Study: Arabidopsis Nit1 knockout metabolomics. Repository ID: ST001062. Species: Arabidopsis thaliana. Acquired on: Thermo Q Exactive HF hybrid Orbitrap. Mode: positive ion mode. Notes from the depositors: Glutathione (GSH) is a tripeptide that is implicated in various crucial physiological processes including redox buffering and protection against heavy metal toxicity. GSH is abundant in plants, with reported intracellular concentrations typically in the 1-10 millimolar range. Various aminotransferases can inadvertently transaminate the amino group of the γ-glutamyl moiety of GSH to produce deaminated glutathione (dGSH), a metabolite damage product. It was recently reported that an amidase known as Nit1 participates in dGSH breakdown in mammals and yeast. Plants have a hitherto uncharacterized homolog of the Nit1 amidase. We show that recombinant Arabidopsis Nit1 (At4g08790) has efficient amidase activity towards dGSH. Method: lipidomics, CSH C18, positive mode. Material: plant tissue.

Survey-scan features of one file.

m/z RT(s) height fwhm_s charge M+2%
768.555 318 1.2e7 3 1 17
784.550 318 1.5e7 3 1 12
812.618 318 1.0e7 2 1 22
716.524 318 5.9e6 3 1 13
742.540 319 2.7e8 2 1 12
798.602 319 3.1e7 2 1 14
764.522 319 1.1e7 3 1 10
680.599 319 8.6e6 4 1 12
789.550 320 6.0e6 3 1 13
734.571 321 2.1e7 4 1 11
915.603 323 2.3e7 3 1 16
910.648 323 2.2e7 3 1 16
611.556 323 1.1e7 4 1 11
149.024 324 2.4e7 7 - -
632.526 324 7.0e7 2 1 10
637.481 324 1.2e7 3 1 10
629.567 324 6.8e6 3 1 15
782.568 325 7.3e6 4 1 -
784.549 325 5.9e6 4 1 15
760.587 327 4.9e8 4 1 12
579.536 327 3.7e7 3 1 9
936.663 327 3.3e7 2 1 18
768.576 327 2.6e7 3 1 12
730.540 327 9.0e6 3 1 9
751.550 327 7.6e6 3 1 13
772.594 327 1.5e8 2 1 14
777.550 327 3.2e7 4 1 13
313.274 327 1.4e7 2 1 1
941.619 327 1.0e7 5 1 17
575.504 327 9.8e6 2 1 -
339.290 327 7.0e6 2 1 -
337.274 327 6.9e6 2 1 -
149.024 330 2.2e7 4 - -
803.566 332 1.1e7 3 1 14
798.610 332 1.0e7 4 1 -
907.524 332 4.3e7 4 1 40
740.548 334 6.0e6 3 1 13
786.603 335 6.5e8 3 1 13
808.584 335 2.4e7 4 1 13
196.647 335 6.9e6 3 2 -
816.576 335 7.9e6 3 1 12
962.679 336 7.0e6 3 1 18
812.618 337 1.2e7 4 1 16
718.540 337 1.2e7 4 1 10
967.635 337 6.1e6 3 1 18
803.566 339 2.0e7 4 1 13
798.610 339 1.1e7 4 1 13
800.656 339 7.0e6 4 1 -
789.617 344 9.8e6 3 1 19
812.693 344 7.3e6 4 1 20
784.662 344 5.1e7 3 1 18
749.624 344 2.4e7 4 1 18
766.537 344 7.4e6 4 1 -
774.602 345 7.6e6 3 1 12
744.556 346 6.0e7 3 1 11
812.618 347 9.5e6 4 1 -
149.024 349 2.9e7 18 1 -
391.285 349 1.0e7 17 1 4
842.592 349 6.3e6 4 1 17
149.024 350 2.3e7 6 1 -
608.526 351 1.7e8 3 1 9
613.481 351 6.0e7 3 1 9
636.557 351 1.4e7 3 1 9
591.499 351 8.7e6 3 1 8
749.625 351 7.7e6 3 1 19
634.542 351 2.4e7 3 1 -
639.497 351 6.7e6 4 1 11
663.455 353 1.4e8 3 1 12
552.536 353 1.8e7 3 1 7
680.482 353 6.4e7 3 1 12
750.560 353 4.0e7 4 1 -
764.575 353 1.5e7 4 1 15
708.514 354 2.3e7 4 1 -
685.437 354 7.7e6 3 1 13
779.566 357 3.6e7 4 1 13
774.611 357 3.1e7 3 1 12
149.024 359 2.5e7 5 - -
186.058 359 1.2e7 58 - -
749.625 360 1.2e7 4 1 17
550.630 360 1.0e7 4 1 8
943.635 360 1.0e7 4 - -
788.618 365 4.4e7 4 1 15
816.657 365 2.3e7 6 1 14
784.662 365 1.7e7 4 1 17
864.655 365 1.1e7 6 1 -
838.639 365 7.6e6 6 1 15
149.024 366 2.5e7 6 - -
885.555 368 4.9e7 2 1 23
842.673 368 4.4e7 6 1 16
149.024 368 2.6e7 3 - -
680.621 368 7.6e6 6 1 8
893.544 371 6.0e8 6 1 40
892.537 371 5.8e7 5 - -
223.382 371 6.1e6 6 2 -
768.579 373 1.3e7 4 1 17
748.661 374 1.1e7 8 1 16
679.619 376 4.1e7 7 1 15
749.624 376 6.1e6 4 1 19
697.630 377 2.9e7 6 1 15
732.667 377 1.7e7 6 1 17
